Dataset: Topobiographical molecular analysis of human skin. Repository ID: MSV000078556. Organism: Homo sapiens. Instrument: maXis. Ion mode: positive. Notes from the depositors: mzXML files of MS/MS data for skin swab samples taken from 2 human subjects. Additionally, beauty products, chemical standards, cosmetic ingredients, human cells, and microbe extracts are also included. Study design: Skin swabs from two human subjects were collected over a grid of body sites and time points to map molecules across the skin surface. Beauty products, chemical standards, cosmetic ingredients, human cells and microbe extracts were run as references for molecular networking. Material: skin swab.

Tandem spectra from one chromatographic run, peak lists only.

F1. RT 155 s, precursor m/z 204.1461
{"mz": [119.043, 132.101, 133.109, 143.107, 158.118, 159.121, 163.118, 186.113, 187.104, 202.179], "intensity": [9, 18, 7, 15, 100, 18, 6, 9, 7, 11]}

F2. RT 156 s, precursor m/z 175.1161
{"mz": [111.081, 112.083, 122.047, 129.089, 130.095, 139.076, 141.092, 145.023, 152.034, 157.086], "intensity": [53, 14, 8, 18, 13, 17, 9, 8, 9, 100]}

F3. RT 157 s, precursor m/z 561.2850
{"mz": [195.031, 197.083, 213.044, 231.054, 249.062, 309.130, 337.106, 385.161, 387.133, 388.130], "intensity": [32, 11, 37, 31, 14, 11, 10, 11, 100, 10]}

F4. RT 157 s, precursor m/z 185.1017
{"mz": [97.968, 109.064, 123.044, 125.059, 153.055, 154.061, 155.070, 170.057, 171.061, 183.103], "intensity": [13, 10, 18, 36, 100, 65, 13, 55, 19, 10]}

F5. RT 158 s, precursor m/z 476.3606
{"mz": [133.085, 177.111, 221.138, 265.164, 309.190, 353.214, 391.120, 459.280, 460.284, 461.280], "intensity": [21, 29, 11, 7, 7, 7, 6, 100, 33, 7]}

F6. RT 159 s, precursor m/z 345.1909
{"mz": [105.032, 163.075, 164.081, 185.164, 211.076, 215.140, 225.090, 233.148, 291.103, 309.116], "intensity": [41, 100, 23, 37, 39, 28, 36, 25, 28, 22]}

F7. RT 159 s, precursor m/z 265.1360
{"mz": [115.053, 116.063, 129.069, 145.065, 187.073, 207.100, 219.101, 249.111, 250.118, 265.140], "intensity": [15, 10, 8, 11, 9, 21, 7, 100, 15, 49]}

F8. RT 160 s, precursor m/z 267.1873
{"mz": [115.054, 116.060, 128.061, 129.069, 141.069, 187.075, 189.090, 249.111, 250.115, 265.141], "intensity": [6, 4, 5, 4, 4, 5, 4, 100, 16, 6]}

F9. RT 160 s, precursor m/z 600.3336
{"mz": [187.075, 189.088, 199.071, 219.100, 231.099, 249.112, 250.114, 251.125, 267.122, 268.125], "intensity": [6, 4, 4, 5, 5, 100, 19, 11, 55, 9]}

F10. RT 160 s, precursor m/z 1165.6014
{"mz": [219.101, 249.112, 250.115, 251.123, 267.123, 268.126, 421.189, 422.189, 429.169, 841.375], "intensity": [3, 100, 21, 5, 57, 11, 7, 3, 3, 3]}

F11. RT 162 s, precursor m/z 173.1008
{"mz": [101.059, 108.032, 111.044, 115.057, 127.078, 129.055, 137.060, 155.070, 156.072, 171.097], "intensity": [30, 20, 40, 22, 28, 19, 17, 100, 28, 22]}

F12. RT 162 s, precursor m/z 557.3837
{"mz": [129.102, 181.049, 201.129, 239.087, 323.150, 337.102, 338.109, 339.110, 526.326, 555.299], "intensity": [49, 100, 57, 52, 45, 100, 84, 47, 55, 51]}

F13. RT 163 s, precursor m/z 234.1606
{"mz": [111.043, 113.063, 155.038, 155.071, 173.080, 189.090, 199.095, 217.106, 218.110, 224.060], "intensity": [6, 6, 9, 8, 42, 8, 15, 100, 20, 6]}

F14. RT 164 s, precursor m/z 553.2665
{"mz": [109.030, 171.062, 223.130, 239.088, 336.327, 337.104, 338.108, 339.109, 363.674, 449.938], "intensity": [9, 9, 9, 15, 9, 100, 17, 11, 10, 9]}

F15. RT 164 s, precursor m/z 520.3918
{"mz": [133.085, 177.112, 221.139, 265.162, 337.108, 397.239, 415.253, 459.291, 503.307, 504.307], "intensity": [17, 42, 15, 8, 6, 8, 8, 8, 100, 51]}

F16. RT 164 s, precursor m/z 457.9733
{"mz": [132.101, 137.061, 239.090, 241.094, 247.128, 311.132, 338.665, 401.149, 452.240, 455.185], "intensity": [11, 14, 100, 16, 32, 10, 10, 13, 17, 14]}

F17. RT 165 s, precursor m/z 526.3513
{"mz": [160.054, 161.019, 181.049, 219.101, 265.104, 267.156, 281.134, 283.147, 468.059, 524.214], "intensity": [40, 47, 46, 50, 57, 100, 49, 60, 40, 46]}

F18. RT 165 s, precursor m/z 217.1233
{"mz": [111.043, 112.047, 127.111, 129.052, 155.064, 173.079, 199.094, 200.104, 207.076, 215.121], "intensity": [58, 27, 16, 22, 27, 100, 45, 18, 18, 16]}

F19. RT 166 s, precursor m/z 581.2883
{"mz": [201.089, 233.117, 267.155, 337.107, 365.134, 371.147, 401.159, 402.161, 403.173, 419.168], "intensity": [34, 95, 47, 37, 38, 27, 97, 29, 100, 31]}

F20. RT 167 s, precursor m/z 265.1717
{"mz": [107.054, 109.063, 121.098, 142.074, 151.038, 193.085, 223.044, 236.074, 247.127, 263.124], "intensity": [63, 81, 65, 63, 77, 100, 74, 65, 93, 93]}

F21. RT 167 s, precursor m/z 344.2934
{"mz": [105.034, 140.046, 163.075, 164.080, 181.049, 182.054, 185.164, 186.169, 213.159, 231.168], "intensity": [25, 14, 74, 8, 100, 19, 64, 9, 51, 17]}

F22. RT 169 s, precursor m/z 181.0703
{"mz": [108.020, 110.035, 123.006, 125.059, 138.032, 142.026, 151.051, 153.053, 154.056, 171.067], "intensity": [60, 45, 61, 39, 74, 30, 34, 100, 48, 66]}

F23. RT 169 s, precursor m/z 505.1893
{"mz": [103.056, 123.011, 177.165, 181.050, 237.001, 337.100, 418.122, 432.097, 433.106, 502.125], "intensity": [25, 24, 39, 57, 26, 26, 33, 34, 34, 100]}

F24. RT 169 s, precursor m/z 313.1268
{"mz": [95.084, 105.033, 149.059, 150.062, 151.039, 152.042, 237.088, 251.127, 279.161, 295.083], "intensity": [11, 54, 100, 13, 79, 10, 17, 10, 14, 22]}

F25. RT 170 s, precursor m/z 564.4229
{"mz": [133.084, 177.113, 243.161, 251.121, 309.196, 323.141, 337.104, 388.139, 547.330, 548.336], "intensity": [31, 27, 12, 15, 11, 14, 37, 11, 100, 21]}

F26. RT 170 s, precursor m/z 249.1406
{"mz": [115.054, 116.060, 129.067, 141.070, 144.088, 161.058, 171.046, 187.076, 189.089, 206.082], "intensity": [100, 33, 50, 46, 34, 43, 46, 65, 43, 38]}

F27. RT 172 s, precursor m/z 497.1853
{"mz": [140.046, 153.055, 181.049, 182.054, 199.061, 267.150, 325.093, 337.104, 343.103, 344.104], "intensity": [9, 8, 100, 13, 20, 7, 14, 9, 21, 7]}

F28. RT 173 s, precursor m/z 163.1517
{"mz": [81.982, 101.096, 102.099, 105.034, 107.071, 109.076, 131.051, 142.057, 145.012, 151.805], "intensity": [7, 26, 7, 33, 100, 12, 7, 7, 12, 8]}

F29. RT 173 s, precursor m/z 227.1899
{"mz": [109.100, 119.088, 123.079, 127.112, 133.100, 151.110, 169.123, 191.142, 209.154, 210.156], "intensity": [89, 27, 39, 61, 41, 48, 47, 28, 100, 35]}

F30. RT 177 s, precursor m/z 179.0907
{"mz": [107.050, 107.070, 119.049, 133.065, 147.043, 148.048, 161.059, 162.059, 163.134, 164.135], "intensity": [17, 90, 30, 28, 100, 30, 90, 24, 70, 26]}

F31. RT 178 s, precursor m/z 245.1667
{"mz": [97.101, 107.085, 125.096, 153.091, 171.101, 172.105, 189.111, 201.078, 219.090, 227.128], "intensity": [14, 14, 100, 18, 95, 18, 69, 11, 14, 57]}

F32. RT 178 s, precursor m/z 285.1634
{"mz": [130.081, 133.103, 137.096, 152.050, 191.144, 207.098, 219.091, 244.233, 261.096, 283.116], "intensity": [47, 62, 100, 45, 78, 70, 77, 45, 55, 45]}

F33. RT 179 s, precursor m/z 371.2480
{"mz": [105.069, 107.086, 121.101, 133.100, 137.097, 185.113, 191.144, 209.156, 236.136, 369.220], "intensity": [18, 20, 19, 80, 48, 32, 100, 22, 28, 37]}

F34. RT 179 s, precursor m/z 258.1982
{"mz": [126.129, 137.136, 233.071, 233.850, 240.160, 248.136, 249.039, 249.117, 253.002, 256.265], "intensity": [62, 62, 73, 65, 100, 65, 65, 62, 62, 87]}

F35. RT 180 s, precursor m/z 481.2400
{"mz": [122.036, 137.060, 283.102, 285.112, 297.111, 315.124, 421.163, 422.162, 433.161, 481.240], "intensity": [11, 100, 13, 29, 37, 11, 27, 15, 15, 11]}

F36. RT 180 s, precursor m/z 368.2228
{"mz": [137.057, 148.053, 209.080, 218.129, 231.061, 236.138, 237.140, 331.181, 365.134, 366.138], "intensity": [11, 25, 14, 18, 11, 100, 18, 11, 19, 55]}

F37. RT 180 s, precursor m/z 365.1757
{"mz": [118.065, 201.103, 218.130, 219.100, 236.140, 313.072, 317.067, 348.167, 350.165, 363.180], "intensity": [60, 56, 67, 60, 79, 58, 60, 83, 75, 100]}

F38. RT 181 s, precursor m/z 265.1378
{"mz": [115.054, 145.065, 173.060, 190.062, 203.070, 205.086, 206.090, 209.117, 217.087, 235.095], "intensity": [17, 17, 86, 33, 17, 100, 14, 19, 55, 14]}

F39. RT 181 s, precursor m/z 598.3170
{"mz": [145.064, 167.070, 173.060, 190.061, 205.086, 206.088, 217.085, 235.097, 265.106, 401.160], "intensity": [28, 20, 27, 22, 39, 20, 31, 30, 100, 37]}

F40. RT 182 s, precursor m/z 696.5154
{"mz": [133.084, 245.066, 279.168, 353.202, 431.137, 435.167, 437.150, 488.324, 679.412, 680.415], "intensity": [37, 25, 25, 23, 23, 21, 24, 19, 100, 34]}

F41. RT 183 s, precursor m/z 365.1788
{"mz": [95.014, 97.068, 129.098, 137.080, 153.021, 234.190, 243.100, 261.018, 363.136, 363.178], "intensity": [66, 66, 66, 71, 68, 68, 100, 74, 84, 87]}

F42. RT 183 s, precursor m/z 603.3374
{"mz": [209.049, 209.080, 227.060, 245.069, 263.081, 365.135, 395.207, 415.164, 416.167, 417.165], "intensity": [32, 9, 40, 37, 14, 7, 8, 100, 15, 8]}

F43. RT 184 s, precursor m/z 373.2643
{"mz": [109.101, 119.087, 133.100, 135.118, 175.148, 179.070, 193.159, 194.160, 211.169, 212.172], "intensity": [23, 6, 6, 27, 13, 5, 34, 5, 100, 14]}

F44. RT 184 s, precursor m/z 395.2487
{"mz": [115.055, 120.096, 141.109, 146.081, 150.861, 175.145, 189.123, 233.081, 347.192, 393.190], "intensity": [26, 25, 24, 24, 24, 24, 24, 46, 28, 100]}

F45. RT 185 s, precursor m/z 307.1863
{"mz": [100.111, 123.122, 180.101, 187.157, 215.101, 251.209, 265.098, 279.039, 290.893, 305.137], "intensity": [26, 26, 28, 25, 28, 25, 27, 27, 27, 100]}

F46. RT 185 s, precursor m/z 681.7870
{"mz": [143.119, 265.111, 337.103, 338.105, 365.137, 365.195, 366.145, 367.145, 395.198, 679.241], "intensity": [14, 9, 35, 15, 100, 9, 33, 13, 13, 15]}

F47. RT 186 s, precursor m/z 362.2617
{"mz": [105.033, 133.085, 155.098, 163.075, 164.081, 177.112, 199.126, 221.135, 327.208, 343.157], "intensity": [55, 29, 50, 100, 31, 42, 55, 61, 38, 28]}

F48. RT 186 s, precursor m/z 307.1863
{"mz": [91.053, 105.069, 153.054, 176.099, 211.133, 217.048, 233.090, 247.082, 291.164, 305.136], "intensity": [43, 56, 61, 43, 44, 44, 43, 61, 46, 100]}

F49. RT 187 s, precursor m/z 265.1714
{"mz": [144.958, 155.107, 176.070, 189.129, 209.118, 210.060, 229.142, 231.139, 249.149, 263.124], "intensity": [31, 41, 34, 82, 49, 33, 47, 56, 100, 47]}

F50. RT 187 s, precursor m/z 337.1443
{"mz": [120.078, 121.043, 197.124, 208.110, 209.067, 209.087, 247.135, 268.143, 328.768, 335.179], "intensity": [39, 26, 27, 29, 27, 29, 26, 32, 26, 100]}

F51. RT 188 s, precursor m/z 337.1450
{"mz": [98.974, 120.079, 121.071, 125.055, 147.046, 196.101, 224.042, 277.698, 283.154, 335.182], "intensity": [41, 64, 38, 40, 49, 49, 43, 51, 48, 100]}

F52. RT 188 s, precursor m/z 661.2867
{"mz": [151.035, 177.057, 181.048, 182.053, 199.060, 301.104, 319.119, 343.102, 347.150, 351.181], "intensity": [13, 28, 100, 14, 13, 16, 29, 23, 17, 12]}

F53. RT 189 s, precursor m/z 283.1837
{"mz": [99.041, 107.052, 165.067, 165.130, 172.095, 181.062, 253.084, 254.092, 258.033, 260.155], "intensity": [24, 22, 30, 29, 33, 32, 100, 25, 24, 30]}

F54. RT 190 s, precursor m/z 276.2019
{"mz": [125.095, 138.126, 162.103, 193.119, 232.180, 233.180, 239.133, 241.148, 257.137, 267.090], "intensity": [7, 8, 13, 6, 100, 27, 7, 7, 8, 10]}

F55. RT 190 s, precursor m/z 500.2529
{"mz": [181.050, 258.071, 306.113, 337.105, 338.109, 340.141, 358.102, 370.167, 406.118, 497.168], "intensity": [16, 15, 14, 100, 34, 15, 14, 16, 13, 19]}

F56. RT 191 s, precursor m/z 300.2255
{"mz": [141.073, 158.091, 166.115, 183.058, 185.972, 207.079, 241.191, 257.246, 282.181, 283.098], "intensity": [15, 25, 16, 15, 15, 16, 15, 21, 100, 16]}

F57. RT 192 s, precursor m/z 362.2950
{"mz": [105.033, 137.062, 163.075, 233.189, 251.200, 280.226, 308.222, 309.225, 326.233, 327.232], "intensity": [31, 15, 56, 35, 81, 15, 49, 12, 100, 20]}

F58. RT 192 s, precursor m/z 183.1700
{"mz": [113.959, 125.060, 141.958, 142.036, 153.054, 154.064, 156.138, 157.139, 171.063, 181.049], "intensity": [8, 6, 5, 7, 17, 12, 100, 15, 5, 56]}

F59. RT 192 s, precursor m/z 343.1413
{"mz": [105.032, 137.060, 163.075, 164.081, 181.049, 182.054, 233.190, 251.200, 308.219, 325.093], "intensity": [52, 35, 100, 23, 92, 21, 15, 14, 18, 20]}

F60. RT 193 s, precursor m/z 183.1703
{"mz": [100.077, 108.073, 110.035, 111.041, 123.007, 138.028, 153.053, 156.138, 157.141, 181.048], "intensity": [5, 4, 4, 4, 9, 7, 7, 100, 20, 39]}

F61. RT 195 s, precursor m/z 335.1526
{"mz": [106.043, 149.059, 150.064, 153.076, 159.115, 206.087, 230.064, 307.189, 333.136, 333.158], "intensity": [19, 43, 57, 18, 21, 19, 100, 20, 19, 24]}

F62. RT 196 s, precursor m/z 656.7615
{"mz": [159.110, 181.050, 186.118, 189.087, 217.087, 343.104, 343.203, 459.243, 540.293, 632.843], "intensity": [34, 100, 23, 25, 38, 29, 24, 25, 23, 24]}

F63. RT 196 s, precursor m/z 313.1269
{"mz": [105.032, 106.040, 145.049, 149.058, 150.063, 151.039, 220.075, 222.097, 275.201, 279.137], "intensity": [29, 9, 9, 100, 11, 49, 11, 10, 11, 25]}

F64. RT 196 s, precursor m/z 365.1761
{"mz": [166.061, 185.118, 211.072, 258.106, 277.152, 302.786, 310.209, 327.248, 349.193, 363.189], "intensity": [50, 78, 50, 50, 54, 58, 52, 56, 84, 100]}

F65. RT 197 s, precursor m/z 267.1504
{"mz": [85.993, 121.098, 145.099, 149.095, 173.097, 221.159, 245.050, 249.141, 265.106, 265.145], "intensity": [74, 88, 86, 71, 88, 76, 90, 100, 88, 71]}

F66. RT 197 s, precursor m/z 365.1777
{"mz": [108.094, 177.074, 185.118, 195.100, 251.195, 278.142, 326.230, 327.247, 363.180, 363.215], "intensity": [39, 37, 47, 76, 60, 37, 42, 100, 61, 43]}

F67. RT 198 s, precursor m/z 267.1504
{"mz": [99.043, 131.084, 211.064, 227.040, 229.070, 231.139, 245.053, 247.087, 250.148, 265.141], "intensity": [36, 34, 34, 37, 26, 31, 38, 29, 26, 100]}

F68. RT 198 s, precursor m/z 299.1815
{"mz": [133.068, 135.122, 179.102, 183.099, 247.138, 257.249, 261.178, 265.142, 265.177, 283.152], "intensity": [42, 44, 71, 71, 81, 57, 44, 100, 42, 97]}

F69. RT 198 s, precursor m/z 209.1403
{"mz": [105.034, 107.085, 111.044, 119.084, 149.059, 150.057, 153.124, 191.109, 193.126, 193.154], "intensity": [37, 17, 17, 16, 100, 14, 15, 34, 16, 14]}

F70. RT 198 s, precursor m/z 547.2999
{"mz": [132.095, 193.084, 209.120, 249.190, 251.160, 337.106, 338.108, 386.143, 388.150, 405.213], "intensity": [8, 9, 17, 9, 10, 100, 19, 11, 11, 11]}

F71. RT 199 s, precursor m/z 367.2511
{"mz": [185.116, 251.124, 251.156, 291.158, 293.133, 309.169, 310.171, 349.202, 365.135, 365.195], "intensity": [8, 31, 6, 8, 8, 15, 7, 8, 100, 7]}

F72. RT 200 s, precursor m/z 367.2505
{"mz": [93.048, 119.088, 124.041, 234.113, 251.122, 263.104, 299.147, 309.167, 365.137, 365.192], "intensity": [6, 5, 6, 10, 24, 6, 6, 11, 100, 32]}

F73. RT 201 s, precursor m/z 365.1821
{"mz": [133.064, 180.114, 185.114, 223.121, 251.125, 290.161, 309.171, 345.159, 349.205, 363.180], "intensity": [68, 47, 91, 54, 100, 56, 84, 60, 79, 60]}

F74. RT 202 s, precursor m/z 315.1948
{"mz": [105.033, 149.059, 211.074, 212.077, 223.074, 225.090, 241.088, 279.138, 280.141, 297.146], "intensity": [26, 77, 45, 11, 11, 21, 10, 100, 26, 14]}

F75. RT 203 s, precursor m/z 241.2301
{"mz": [105.032, 123.115, 163.077, 164.081, 181.122, 198.069, 207.140, 209.153, 223.134, 239.091], "intensity": [23, 60, 47, 25, 36, 26, 39, 39, 29, 100]}

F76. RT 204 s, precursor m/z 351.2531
{"mz": [109.034, 149.100, 152.079, 214.076, 219.147, 289.130, 293.135, 307.140, 333.128, 349.203], "intensity": [32, 34, 33, 52, 40, 42, 44, 33, 38, 100]}

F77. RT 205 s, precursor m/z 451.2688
{"mz": [111.043, 155.070, 173.080, 217.107, 218.111, 261.134, 323.170, 389.181, 433.206, 434.210], "intensity": [20, 19, 31, 100, 12, 18, 8, 12, 62, 17]}

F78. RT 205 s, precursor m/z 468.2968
{"mz": [111.044, 155.070, 173.080, 217.106, 235.117, 261.134, 323.168, 389.182, 433.207, 434.210], "intensity": [15, 27, 29, 100, 15, 20, 36, 14, 85, 20]}

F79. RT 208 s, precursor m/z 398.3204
{"mz": [103.076, 129.090, 134.107, 147.102, 148.107, 173.116, 174.122, 223.097, 381.246, 382.241], "intensity": [36, 89, 25, 100, 28, 56, 27, 27, 34, 26]}

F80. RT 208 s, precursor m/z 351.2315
{"mz": [140.078, 146.066, 154.123, 168.045, 171.064, 175.116, 181.133, 183.159, 307.056, 349.201], "intensity": [44, 46, 64, 43, 70, 43, 59, 43, 51, 100]}

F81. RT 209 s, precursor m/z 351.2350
{"mz": [107.046, 111.044, 127.037, 154.121, 170.054, 171.064, 181.131, 182.132, 225.111, 349.195], "intensity": [48, 60, 49, 54, 58, 81, 76, 43, 69, 100]}

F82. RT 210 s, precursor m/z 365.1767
{"mz": [99.045, 101.061, 194.088, 243.097, 243.130, 260.115, 278.119, 286.067, 288.112, 363.179], "intensity": [31, 30, 33, 66, 30, 33, 33, 33, 30, 100]}

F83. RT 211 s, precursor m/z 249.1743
{"mz": [113.057, 152.116, 175.111, 177.085, 202.063, 212.138, 221.056, 239.115, 247.129, 247.213], "intensity": [55, 64, 55, 64, 67, 60, 64, 62, 100, 69]}

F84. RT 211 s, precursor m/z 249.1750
{"mz": [121.104, 168.071, 175.043, 209.073, 211.056, 219.077, 229.070, 239.087, 241.797, 247.087], "intensity": [62, 73, 62, 65, 76, 70, 100, 65, 68, 73]}

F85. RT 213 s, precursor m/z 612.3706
{"mz": [107.049, 115.039, 133.050, 283.169, 284.171, 295.107, 301.178, 307.166, 308.167, 325.178], "intensity": [29, 19, 14, 100, 24, 20, 18, 69, 24, 15]}

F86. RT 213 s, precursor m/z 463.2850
{"mz": [107.049, 131.047, 173.056, 283.168, 307.169, 308.172, 349.180, 350.180, 373.178, 409.199], "intensity": [85, 33, 27, 49, 100, 30, 64, 28, 38, 26]}

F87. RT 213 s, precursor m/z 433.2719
{"mz": [107.048, 131.049, 173.096, 187.110, 223.094, 307.168, 308.173, 349.180, 361.182, 379.190], "intensity": [45, 25, 19, 21, 17, 100, 38, 36, 39, 16]}

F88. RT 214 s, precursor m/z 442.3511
{"mz": [103.075, 107.094, 133.083, 147.103, 177.116, 233.076, 252.127, 315.062, 425.271, 440.189], "intensity": [53, 26, 26, 45, 42, 100, 27, 38, 57, 41]}

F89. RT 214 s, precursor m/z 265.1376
{"mz": [115.054, 117.068, 145.064, 173.059, 174.064, 190.062, 203.072, 205.085, 217.086, 235.097], "intensity": [25, 11, 15, 100, 13, 42, 20, 98, 31, 18]}

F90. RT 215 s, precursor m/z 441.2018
{"mz": [165.051, 167.069, 177.114, 227.121, 233.078, 254.040, 300.087, 439.223, 439.265, 441.208], "intensity": [52, 68, 83, 49, 57, 43, 43, 100, 78, 92]}

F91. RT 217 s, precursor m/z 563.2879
{"mz": [249.109, 250.110, 308.159, 335.180, 337.104, 337.198, 338.106, 339.175, 365.135, 366.139], "intensity": [44, 12, 12, 15, 100, 28, 33, 15, 22, 12]}

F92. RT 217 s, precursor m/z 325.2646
{"mz": [91.054, 165.064, 181.126, 183.103, 233.165, 234.167, 236.050, 285.273, 309.200, 323.181], "intensity": [17, 6, 8, 12, 100, 11, 7, 12, 7, 10]}

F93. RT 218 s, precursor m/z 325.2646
{"mz": [91.055, 183.097, 215.177, 233.164, 234.167, 273.152, 274.115, 285.277, 291.196, 307.193], "intensity": [17, 6, 6, 100, 14, 6, 6, 6, 8, 7]}

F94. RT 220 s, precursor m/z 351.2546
{"mz": [130.921, 137.022, 153.086, 207.139, 223.131, 226.125, 333.194, 335.215, 349.161, 349.200], "intensity": [23, 24, 36, 25, 29, 24, 27, 36, 26, 100]}

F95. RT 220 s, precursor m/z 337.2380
{"mz": [107.085, 182.070, 196.101, 222.071, 223.100, 263.278, 279.158, 301.100, 303.170, 335.180], "intensity": [37, 33, 33, 32, 31, 31, 36, 31, 31, 100]}

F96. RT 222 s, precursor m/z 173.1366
{"mz": [95.086, 109.101, 113.060, 113.092, 115.055, 119.085, 127.110, 137.096, 155.106, 156.110], "intensity": [31, 37, 12, 10, 9, 27, 13, 24, 100, 12]}

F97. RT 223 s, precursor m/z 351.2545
{"mz": [159.083, 221.165, 231.130, 233.154, 263.092, 277.225, 305.166, 331.202, 333.210, 349.199], "intensity": [13, 12, 13, 13, 23, 13, 15, 13, 15, 100]}

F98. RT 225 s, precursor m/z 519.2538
{"mz": [131.090, 149.061, 297.118, 307.154, 334.085, 337.098, 428.303, 443.182, 498.493, 517.251], "intensity": [64, 59, 84, 91, 89, 100, 64, 64, 70, 73]}

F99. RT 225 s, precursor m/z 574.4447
{"mz": [129.065, 131.074, 168.058, 191.126, 207.108, 261.111, 299.110, 337.104, 365.137, 366.140], "intensity": [14, 17, 14, 18, 14, 21, 18, 42, 100, 21]}

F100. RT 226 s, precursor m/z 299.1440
{"mz": [99.080, 189.073, 211.074, 223.075, 224.086, 237.091, 238.094, 257.251, 279.138, 297.149], "intensity": [12, 13, 28, 11, 11, 42, 14, 12, 60, 100]}

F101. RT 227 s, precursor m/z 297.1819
{"mz": [127.110, 200.079, 209.119, 211.075, 237.092, 238.095, 257.249, 261.132, 279.139, 280.148], "intensity": [28, 27, 42, 32, 56, 38, 59, 29, 100, 31]}

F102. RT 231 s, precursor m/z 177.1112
{"mz": [101.060, 105.034, 106.041, 119.081, 123.043, 129.021, 147.031, 165.039, 170.043, 175.146], "intensity": [5, 100, 5, 7, 27, 11, 8, 8, 7, 8]}

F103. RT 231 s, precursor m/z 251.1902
{"mz": [98.056, 105.031, 116.998, 151.107, 168.141, 175.153, 226.155, 232.074, 233.152, 249.145], "intensity": [34, 34, 33, 42, 34, 33, 39, 34, 73, 100]}

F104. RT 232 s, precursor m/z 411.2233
{"mz": [105.032, 178.999, 217.083, 218.087, 223.080, 225.049, 235.093, 311.123, 351.138, 409.212], "intensity": [3, 5, 100, 14, 5, 3, 3, 3, 8, 4]}

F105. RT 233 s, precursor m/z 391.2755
{"mz": [171.101, 195.105, 203.124, 227.125, 245.141, 296.094, 355.208, 371.211, 373.222, 374.222], "intensity": [10, 12, 11, 10, 13, 11, 18, 12, 100, 22]}

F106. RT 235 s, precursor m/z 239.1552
{"mz": [105.034, 106.037, 121.100, 131.049, 163.075, 164.079, 187.053, 208.122, 220.137, 231.091], "intensity": [54, 10, 3, 3, 100, 20, 4, 3, 5, 3]}

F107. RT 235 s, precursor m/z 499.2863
{"mz": [120.076, 162.071, 259.094, 261.109, 262.114, 263.113, 319.124, 333.105, 337.108, 497.280], "intensity": [7, 7, 13, 100, 14, 8, 7, 7, 12, 8]}

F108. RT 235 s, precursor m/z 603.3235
{"mz": [151.041, 163.039, 169.094, 169.127, 186.081, 261.110, 326.177, 365.138, 366.140, 601.328], "intensity": [16, 10, 13, 9, 9, 31, 10, 100, 20, 11]}

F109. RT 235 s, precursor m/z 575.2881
{"mz": [203.113, 259.090, 261.107, 335.188, 337.102, 338.105, 365.137, 384.177, 473.196, 555.329], "intensity": [11, 13, 14, 16, 100, 31, 54, 13, 12, 13]}

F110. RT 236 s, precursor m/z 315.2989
{"mz": [105.032, 149.060, 150.061, 155.145, 189.112, 212.201, 213.126, 213.205, 214.201, 306.159], "intensity": [15, 60, 9, 4, 4, 100, 4, 21, 5, 4]}

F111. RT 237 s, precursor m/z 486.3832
{"mz": [103.076, 147.101, 155.100, 175.095, 221.135, 247.088, 250.144, 257.172, 261.103, 484.312], "intensity": [47, 100, 38, 41, 38, 37, 38, 37, 59, 38]}

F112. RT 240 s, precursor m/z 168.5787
{"mz": [99.044, 101.023, 105.034, 106.036, 107.084, 125.097, 133.016, 135.079, 153.088, 166.055], "intensity": [92, 53, 96, 35, 100, 58, 27, 56, 54, 32]}

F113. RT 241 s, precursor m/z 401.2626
{"mz": [155.103, 171.099, 189.108, 213.110, 214.114, 227.131, 229.092, 296.098, 379.133, 399.302], "intensity": [44, 100, 65, 92, 47, 75, 58, 57, 48, 43]}

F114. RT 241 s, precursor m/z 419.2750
{"mz": [213.112, 227.128, 231.123, 232.126, 245.138, 246.141, 261.108, 383.208, 401.217, 402.221], "intensity": [83, 67, 100, 18, 95, 15, 12, 58, 75, 36]}

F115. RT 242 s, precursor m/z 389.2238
{"mz": [99.041, 101.058, 113.063, 155.070, 173.081, 193.064, 198.114, 217.103, 236.085, 354.230], "intensity": [46, 34, 54, 46, 100, 35, 35, 51, 45, 40]}

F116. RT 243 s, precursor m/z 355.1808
{"mz": [145.017, 155.070, 173.080, 181.059, 236.081, 237.080, 238.076, 258.101, 273.065, 291.075], "intensity": [5, 9, 3, 5, 100, 10, 6, 7, 12, 4]}

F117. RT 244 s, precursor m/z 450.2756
{"mz": [111.044, 155.069, 156.073, 217.108, 227.125, 331.170, 389.188, 413.218, 433.207, 434.210], "intensity": [9, 19, 7, 5, 20, 5, 6, 13, 100, 27]}

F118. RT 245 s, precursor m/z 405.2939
{"mz": [125.098, 171.099, 189.114, 217.142, 227.128, 245.138, 246.138, 369.227, 387.237, 388.240], "intensity": [17, 19, 9, 86, 43, 99, 14, 59, 100, 28]}
